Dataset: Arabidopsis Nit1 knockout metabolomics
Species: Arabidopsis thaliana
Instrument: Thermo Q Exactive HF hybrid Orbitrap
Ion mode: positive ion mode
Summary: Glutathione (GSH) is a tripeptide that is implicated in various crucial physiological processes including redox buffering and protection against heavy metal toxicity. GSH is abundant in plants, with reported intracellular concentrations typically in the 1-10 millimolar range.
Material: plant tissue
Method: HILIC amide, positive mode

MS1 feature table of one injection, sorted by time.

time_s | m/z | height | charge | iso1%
67 | 71.991 | 4.3e6 | - | -
67 | 223.094 | 3.2e6 | 1 | 9
67 | 215.992 | 2.0e6 | - | -
67 | 118.069 | 1.8e6 | - | -
67 | 98.060 | 1.4e6 | - | -
67 | 200.018 | 1.3e6 | - | -
67 | 182.027 | 1.1e6 | - | -
67 | 115.037 | 1.0e6 | - | -
67 | 130.065 | 1.0e6 | - | -
67 | 542.318 | 8.9e5 | - | -
67 | 164.020 | 5.8e6 | - | -
67 | 118.032 | 5.7e6 | 1 | 4
67 | 228.160 | 1.4e6 | - | -
67 | 109.101 | 1.3e6 | - | -
67 | 155.107 | 1.2e6 | - | -
67 | 105.037 | 8.2e5 | - | -
68 | 80.050 | 2.0e6 | - | -
68 | 111.117 | 1.3e6 | - | -
68 | 146.980 | 1.1e6 | - | -
68 | 145.097 | 8.3e5 | - | -
68 | 180.069 | 4.1e6 | - | -
68 | 103.058 | 1.1e6 | - | -
68 | 141.091 | 9.1e5 | - | -
69 | 230.212 | 4.7e6 | 1 | 13
69 | 144.048 | 2.1e6 | - | -
69 | 242.175 | 1.8e6 | - | -
69 | 148.079 | 1.0e6 | - | -
69 | 124.076 | 2.6e6 | - | -
69 | 158.118 | 1.7e6 | 1 | 9
69 | 89.060 | 1.2e6 | 1 | 14
70 | 117.091 | 6.5e6 | 1 | 6
70 | 231.100 | 6.3e6 | 1 | 10
70 | 215.126 | 5.6e6 | 1 | 9
70 | 175.133 | 2.2e6 | - | -
70 | 238.202 | 2.0e6 | - | -
70 | 117.102 | 1.8e6 | - | -
70 | 260.059 | 1.0e6 | - | -
70 | 95.086 | 1.0e6 | - | -
70 | 103.076 | 4.9e6 | 1 | 5
70 | 89.060 | 3.9e6 | 1 | 4
70 | 116.071 | 2.9e6 | 1 | 5
70 | 177.095 | 7.9e5 | 1 | 6
71 | 144.982 | 2.5e6 | 1 | 7
71 | 124.040 | 2.1e6 | - | -
71 | 165.112 | 1.1e6 | - | -
71 | 92.037 | 1.1e6 | - | -
71 | 205.137 | 1.7e6 | - | -
71 | 186.113 | 1.6e6 | 1 | 10
71 | 130.086 | 1.5e6 | 1 | 4
71 | 154.123 | 1.5e6 | - | -
71 | 198.035 | 1.4e6 | - | -
71 | 96.081 | 1.2e6 | - | -
71 | 161.079 | 1.2e6 | - | -
72 | 88.076 | 6.6e6 | - | -
72 | 126.092 | 3.9e6 | - | -
72 | 179.074 | 4.5e6 | - | -
72 | 416.066 | 2.6e6 | - | -
72 | 130.159 | 1.9e6 | 1 | 8
72 | 147.047 | 1.6e6 | - | -
72 | 123.117 | 1.4e6 | - | -
72 | 418.082 | 1.4e6 | - | -
72 | 244.155 | 1.1e6 | - | -
73 | 221.092 | 5.3e6 | 1 | 10
73 | 191.121 | 5.2e6 | 1 | 11
73 | 85.011 | 1.2e6 | - | -
73 | 219.105 | 9.9e5 | - | -
74 | 291.120 | 5.2e6 | 1 | 13
74 | 102.128 | 4.6e6 | - | -
74 | 147.060 | 3.0e6 | - | -
74 | 63.998 | 1.8e6 | - | -
74 | 82.065 | 1.5e6 | - | -
74 | 65.006 | 1.1e6 | - | -
74 | 75.026 | 1.1e6 | - | -
74 | 81.034 | 1.0e6 | - | -
74 | 117.037 | 9.9e5 | - | -
74 | 143.951 | 8.7e5 | - | -
74 | 245.132 | 4.7e6 | - | -
74 | 199.144 | 2.7e6 | - | -
74 | 145.578 | 9.2e5 | - | -
74 | 146.552 | 8.5e5 | - | -
74 | 145.119 | 8.5e5 | - | -
74 | 149.074 | 4.2e6 | - | -
75 | 210.062 | 9.3e5 | - | -
75 | 334.071 | 1.8e6 | - | -
75 | 237.087 | 1.2e6 | - | -
75 | 223.154 | 1.1e6 | - | -
75 | 186.113 | 8.9e5 | - | -
76 | 117.091 | 4.8e6 | 1 | 5
76 | 157.084 | 4.1e6 | 1 | 7
76 | 160.076 | 2.5e6 | 1 | 13
76 | 130.065 | 2.1e6 | - | -
76 | 188.165 | 9.5e5 | - | -
77 | 289.249 | 1.3e6 | - | -
77 | 792.563 | 1.0e6 | 1 | 51
77 | 282.147 | 3.4e6 | 1 | 13
77 | 266.173 | 2.9e6 | - | -
77 | 764.532 | 3.8e6 | 1 | 52
77 | 149.063 | 3.1e6 | 1 | 7
77 | 102.055 | 1.2e6 | - | -
77 | 785.461 | 1.1e6 | 1 | 57
78 | 103.087 | 1.5e6 | - | -
78 | 74.060 | 1.0e6 | - | -
78 | 173.081 | 8.4e5 | - | -
78 | 172.097 | 2.2e6 | 1 | 8
78 | 236.114 | 1.3e6 | - | -
78 | 191.082 | 1.1e6 | - | -
78 | 104.071 | 9.0e5 | - | -
79 | 88.076 | 3.7e6 | - | -
79 | 99.044 | 1.1e6 | - | -
79 | 142.087 | 3.2e6 | 1 | 8
79 | 268.132 | 1.7e6 | - | -
79 | 252.157 | 1.3e6 | - | -
80 | 174.149 | 1.4e6 | - | -
80 | 400.125 | 5.1e6 | 1 | 18
80 | 200.128 | 3.5e6 | - | -
80 | 92.037 | 1.2e6 | - | -
81 | 358.090 | 1.6e6 | - | -
81 | 366.077 | 1.5e6 | - | -
81 | 264.030 | 1.3e6 | - | -
81 | 282.029 | 9.6e5 | - | -
81 | 198.149 | 5.3e6 | - | -
81 | 216.160 | 4.4e6 | - | -
81 | 114.055 | 3.6e6 | - | -
81 | 243.207 | 2.0e6 | - | -
81 | 202.144 | 1.5e6 | - | -
81 | 135.048 | 1.1e6 | - | -
82 | 142.123 | 6.6e6 | - | -
82 | 160.076 | 5.9e6 | 1 | 10
82 | 237.087 | 3.8e6 | 1 | 9
82 | 130.065 | 2.8e6 | - | -
82 | 124.112 | 2.8e6 | - | -
82 | 160.133 | 2.6e6 | - | -
82 | 129.102 | 2.5e6 | - | -
82 | 258.170 | 2.4e6 | - | -
82 | 209.081 | 2.2e6 | - | -
82 | 153.091 | 2.1e6 | - | -
82 | 184.134 | 2.0e6 | - | -
82 | 252.073 | 1.9e6 | - | -
82 | 226.084 | 1.8e6 | - | -
82 | 125.096 | 1.8e6 | - | -
82 | 152.107 | 1.8e6 | - | -
82 | 224.024 | 1.8e6 | - | -
82 | 102.055 | 1.7e6 | 1 | 14
82 | 245.139 | 1.5e6 | - | -
82 | 107.086 | 1.2e6 | - | -
82 | 165.112 | 1.2e6 | - | -
82 | 240.160 | 9.6e5 | - | -
82 | 294.029 | 3.4e6 | - | -
82 | 180.069 | 2.8e6 | - | -
82 | 335.161 | 2.4e6 | - | -
82 | 137.060 | 1.0e6 | - | -
82 | 132.102 | 9.1e5 | - | -
83 | 156.102 | 6.4e6 | - | -
83 | 102.128 | 4.8e6 | - | -
83 | 97.040 | 4.8e6 | - | -
83 | 174.113 | 3.9e6 | 1 | 6
83 | 130.050 | 3.5e6 | 1 | 6
83 | 116.071 | 3.0e6 | - | -
83 | 321.148 | 3.0e6 | - | -
83 | 212.024 | 2.7e6 | - | -
83 | 191.085 | 2.0e6 | - | -
83 | 128.107 | 1.9e6 | - | -
83 | 111.055 | 1.4e6 | - | -
83 | 139.076 | 1.2e6 | - | -
83 | 195.992 | 1.1e6 | - | -
83 | 112.039 | 1.0e6 | - | -
83 | 256.082 | 9.1e5 | - | -
83 | 438.177 | 8.4e5 | - | -
83 | 159.113 | 2.9e6 | - | -
83 | 130.159 | 2.4e6 | - | -
83 | 60.045 | 1.1e6 | - | -
83 | 109.101 | 1.0e6 | - | -
83 | 192.077 | 3.6e6 | 1 | 9
83 | 229.071 | 2.0e6 | - | -
83 | 573.489 | 2.0e6 | 1 | 41
83 | 762.528 | 2.0e6 | 1 | 37
83 | 188.092 | 1.9e6 | - | -
83 | 194.067 | 1.7e6 | - | -
83 | 593.187 | 1.6e6 | 1 | 37
83 | 631.143 | 1.3e6 | - | -
83 | 579.535 | 1.3e6 | 1 | 40
83 | 264.108 | 1.3e6 | - | -
83 | 63.907 | 9.3e5 | - | -
83 | 575.504 | 9.2e5 | 1 | 39
83 | 108.081 | 7.8e5 | - | -
84 | 212.150 | 3.5e6 | - | -
84 | 571.473 | 3.2e6 | 1 | 43
84 | 760.513 | 3.2e6 | 1 | 46
84 | 214.180 | 3.8e6 | 1 | 12
84 | 232.191 | 3.2e6 | 1 | 13
84 | 351.108 | 9.9e5 | 1 | 21
84 | 110.060 | 8.6e5 | - | -
85 | 88.076 | 3.6e6 | - | -
85 | 283.176 | 2.5e6 | 1 | 13
85 | 374.145 | 1.2e6 | 1 | 18
85 | 260.186 | 9.2e5 | 1 | 14
85 | 207.066 | 4.8e6 | 1 | 11
85 | 354.068 | 1.9e6 | 1 | 13
85 | 524.177 | 1.8e6 | 1 | 26
85 | 61.040 | 1.1e6 | - | -
86 | 344.228 | 5.8e6 | 1 | 14
86 | 164.074 | 1.7e6 | 1 | 7
86 | 221.092 | 5.0e6 | 1 | 12
86 | 279.138 | 3.7e6 | 1 | 13
86 | 388.255 | 2.9e6 | 1 | 17
86 | 149.075 | 2.9e6 | 1 | 6
86 | 125.071 | 1.5e6 | 1 | 6
86 | 261.127 | 1.1e6 | 1 | 11
87 | 163.133 | 2.2e6 | - | -
87 | 72.045 | 1.1e6 | - | -
87 | 168.123 | 4.9e6 | 1 | 6
87 | 81.017 | 8.6e5 | - | -
88 | 191.082 | 5.8e6 | 1 | 13
88 | 432.281 | 1.9e6 | 1 | 23
88 | 61.040 | 1.3e6 | - | -
88 | 189.053 | 1.3e6 | 1 | 4
88 | 128.071 | 9.0e5 | 1 | 5
88 | 229.038 | 1.6e6 | 1 | 10
88 | 213.064 | 8.6e5 | 1 | 17
89 | 116.053 | 3.8e6 | - | -
89 | 181.097 | 1.1e6 | 1 | 11
89 | 118.065 | 1.6e6 | - | -
90 | 218.007 | 1.4e6 | 1 | 5
90 | 476.307 | 8.9e5 | 1 | 22
91 | 88.076 | 3.9e6 | - | -
91 | 118.086 | 1.6e6 | 1 | 7
91 | 130.050 | 1.3e6 | - | -
91 | 252.018 | 3.5e6 | 1 | 8
91 | 146.060 | 1.7e6 | 1 | 13
92 | 92.037 | 1.2e6 | 1 | 7
93 | 203.110 | 8.5e5 | 1 | 14
93 | 272.259 | 4.1e6 | 1 | 16
93 | 61.040 | 1.3e6 | - | -
95 | 130.159 | 1.8e6 | - | -
95 | 61.040 | 1.3e6 | - | -
95 | 166.036 | 1.4e6 | 1 | 5
95 | 164.107 | 8.8e5 | 1 | 11
97 | 174.113 | 1.2e6 | - | -
97 | 195.123 | 1.7e6 | 1 | 8
98 | 229.038 | 9.6e5 | 1 | 13
98 | 256.264 | 9.4e5 | 1 | 16
98 | 191.082 | 3.9e6 | 1 | 10
99 | 121.966 | 3.5e6 | - | -
99 | 103.956 | 4.1e6 | 1 | 1
99 | 126.055 | 2.1e6 | 1 | 9
99 | 104.071 | 1.7e6 | - | -
99 | 123.965 | 1.3e6 | - | -
100 | 226.084 | 9.0e5 | 1 | 9
100 | 121.966 | 2.4e6 | - | -
100 | 130.050 | 1.3e6 | - | -
100 | 239.149 | 8.4e5 | 1 | 13
101 | 163.133 | 2.2e6 | - | -
101 | 151.079 | 1.5e6 | 1 | 8
101 | 88.076 | 3.9e6 | - | -
101 | 244.228 | 2.8e6 | 1 | 16
101 | 139.050 | 1.7e6 | - | -
101 | 121.040 | 9.0e5 | - | -
101 | 123.048 | 8.1e5 | - | -
102 | 322.093 | 1.4e6 | 1 | 16
102 | 96.045 | 7.8e5 | 1 | 8
104 | 61.040 | 1.2e6 | - | -
104 | 308.125 | 1.1e6 | 1 | 20
105 | 230.248 | 9.7e5 | 1 | 18
105 | 104.071 | 8.5e5 | - | -
107 | 130.050 | 1.3e6 | - | -
107 | 61.040 | 1.1e6 | - | -
108 | 87.055 | 2.8e6 | 1 | 5
109 | 206.121 | 2.9e6 | 1 | 10
110 | 490.981 | 1.9e6 | 1 | 14
110 | 118.065 | 1.7e6 | - | -
110 | 488.984 | 1.1e6 | 1 | 15
111 | 118.065 | 1.7e6 | - | -
111 | 130.050 | 1.1e6 | - | -
112 | 387.202 | 8.1e5 | 1 | 20
113 | 116.071 | 1.3e6 | - | -
114 | 137.063 | 6.9e6 | 1 | 6
114 | 119.053 | 1.0e6 | 1 | 7
115 | 130.159 | 1.9e6 | - | -
115 | 130.086 | 8.4e5 | 1 | 7
116 | 88.076 | 3.6e6 | - | -
116 | 163.133 | 2.3e6 | - | -
116 | 813.259 | 8.3e5 | - | -
116 | 829.233 | 1.4e6 | - | -
117 | 122.097 | 6.1e6 | 1 | 8
117 | 384.133 | 7.8e5 | 1 | 14
118 | 535.182 | 5.3e6 | 1 | 26
118 | 808.303 | 4.4e6 | 1 | 41
118 | 168.066 | 1.6e6 | 1 | 9
118 | 369.119 | 1.3e6 | 1 | 21
118 | 282.155 | 1.2e6 | 1 | 10
118 | 203.092 | 8.8e5 | 1 | 9
118 | 517.171 | 8.5e5 | 1 | 27
118 | 210.098 | 2.1e6 | 1 | 8
118 | 130.159 | 1.8e6 | - | -
118 | 122.097 | 2.1e6 | - | -
119 | 118.065 | 3.3e6 | 1 | 13
119 | 91.054 | 1.7e6 | - | -
120 | 147.044 | 3.5e6 | - | -
120 | 459.109 | 1.2e6 | 1 | 22
120 | 92.037 | 1.0e6 | - | -
120 | 179.070 | 8.2e5 | 1 | 15
120 | 144.175 | 3.2e6 | 1 | 8
120 | 180.102 | 2.6e6 | 1 | 7
122 | 133.101 | 2.8e6 | - | -
122 | 137.096 | 2.0e6 | - | -
122 | 458.115 | 3.5e6 | - | -
122 | 109.043 | 3.1e6 | - | -
122 | 91.054 | 3.0e6 | 1 | 8
122 | 442.141 | 2.4e6 | - | -
122 | 109.046 | 1.8e6 | - | -
122 | 316.139 | 1.5e6 | 1 | 14
122 | 419.156 | 1.4e6 | - | -
123 | 179.074 | 2.1e6 | - | -
123 | 161.063 | 1.9e6 | 1 | 4
123 | 258.106 | 1.3e6 | - | -
124 | 127.123 | 6.2e6 | 1 | 7
124 | 133.101 | 4.9e6 | 1 | 11
124 | 137.096 | 3.5e6 | 1 | 10
124 | 225.076 | 1.7e6 | 1 | 14
124 | 388.234 | 1.5e6 | 1 | 28
124 | 436.210 | 1.2e6 | - | -
124 | 67.054 | 9.8e5 | - | -
125 | 155.070 | 6.1e6 | 1 | 10
125 | 102.128 | 4.7e6 | - | -
125 | 137.060 | 2.4e6 | 1 | 10
125 | 105.034 | 1.8e6 | 1 | 5
125 | 146.060 | 1.8e6 | 1 | 11
125 | 207.077 | 1.6e6 | 1 | 12
125 | 436.146 | 1.6e6 | - | -
125 | 95.049 | 1.4e6 | - | -
125 | 409.163 | 1.4e6 | 1 | 21
125 | 92.037 | 1.2e6 | - | -
125 | 183.066 | 9.3e5 | - | -
127 | 86.060 | 1.6e6 | - | -
127 | 130.159 | 2.5e6 | - | -
128 | 146.081 | 1.4e6 | - | -
128 | 369.191 | 3.8e6 | 1 | 24
128 | 223.133 | 3.3e6 | 1 | 13
128 | 174.055 | 8.4e5 | - | -
129 | 189.128 | 4.4e6 | 1 | 17
129 | 425.158 | 3.5e6 | 1 | 23
129 | 392.075 | 2.9e6 | 1 | 20
129 | 149.096 | 2.2e6 | - | -
129 | 167.107 | 1.9e6 | - | -
129 | 123.081 | 1.9e6 | - | -
129 | 376.101 | 1.2e6 | 1 | 23
129 | 296.171 | 1.2e6 | - | -
129 | 92.037 | 1.1e6 | - | -
129 | 220.082 | 9.5e5 | - | -
129 | 85.029 | 2.2e6 | - | -
129 | 409.184 | 1.3e6 | - | -
130 | 102.128 | 5.1e6 | - | -
130 | 136.062 | 2.8e6 | - | -
130 | 180.087 | 6.8e6 | 1 | 7
130 | 387.202 | 6.4e6 | 1 | 20
130 | 165.128 | 6.4e6 | 1 | 13
130 | 155.154 | 5.0e6 | 1 | 9
130 | 323.053 | 3.8e6 | 1 | 14
130 | 183.138 | 3.4e6 | 1 | 14
130 | 107.086 | 3.2e6 | 1 | 12
130 | 123.044 | 2.9e6 | 1 | 10
130 | 147.117 | 2.6e6 | 1 | 14
130 | 307.079 | 2.0e6 | - | -
130 | 97.029 | 1.9e6 | - | -
130 | 127.039 | 1.8e6 | 1 | 8
130 | 437.121 | 1.6e6 | 1 | 21
130 | 163.060 | 1.5e6 | - | -
130 | 526.265 | 1.4e6 | 1 | 28
130 | 121.101 | 1.4e6 | 1 | 6
130 | 135.081 | 1.2e6 | - | -
130 | 105.070 | 1.1e6 | - | -
130 | 205.071 | 1.1e6 | - | -
130 | 421.147 | 8.9e5 | 1 | 13
130 | 142.123 | 8.8e5 | - | -
130 | 393.189 | 8.8e5 | - | -
130 | 97.065 | 8.5e5 | - | -
131 | 409.163 | 2.7e6 | 1 | 25
131 | 210.157 | 2.2e6 | - | -
131 | 404.156 | 2.1e6 | - | -
131 | 432.260 | 1.8e6 | - | -
131 | 74.523 | 1.4e6 | - | -
131 | 149.133 | 1.4e6 | - | -
131 | 101.060 | 1.2e6 | - | -
131 | 330.155 | 1.0e6 | - | -
131 | 245.102 | 9.9e5 | - | -
131 | 74.524 | 8.8e5 | - | -
131 | 171.069 | 8.2e5 | - | -
131 | 360.019 | 1.1e6 | - | -
131 | 131.157 | 8.3e5 | - | -
132 | 103.956 | 2.5e6 | - | -
132 | 121.966 | 1.9e6 | - | -
132 | 105.954 | 9.5e5 | - | -
133 | 137.096 | 6.7e6 | - | -
133 | 131.163 | 5.7e6 | - | -
133 | 300.093 | 5.5e6 | - | -
133 | 88.076 | 3.8e6 | - | -
133 | 102.055 | 2.6e6 | - | -
133 | 280.139 | 1.8e6 | 1 | 13
133 | 416.265 | 1.3e6 | 1 | 26
133 | 310.132 | 1.2e6 | - | -
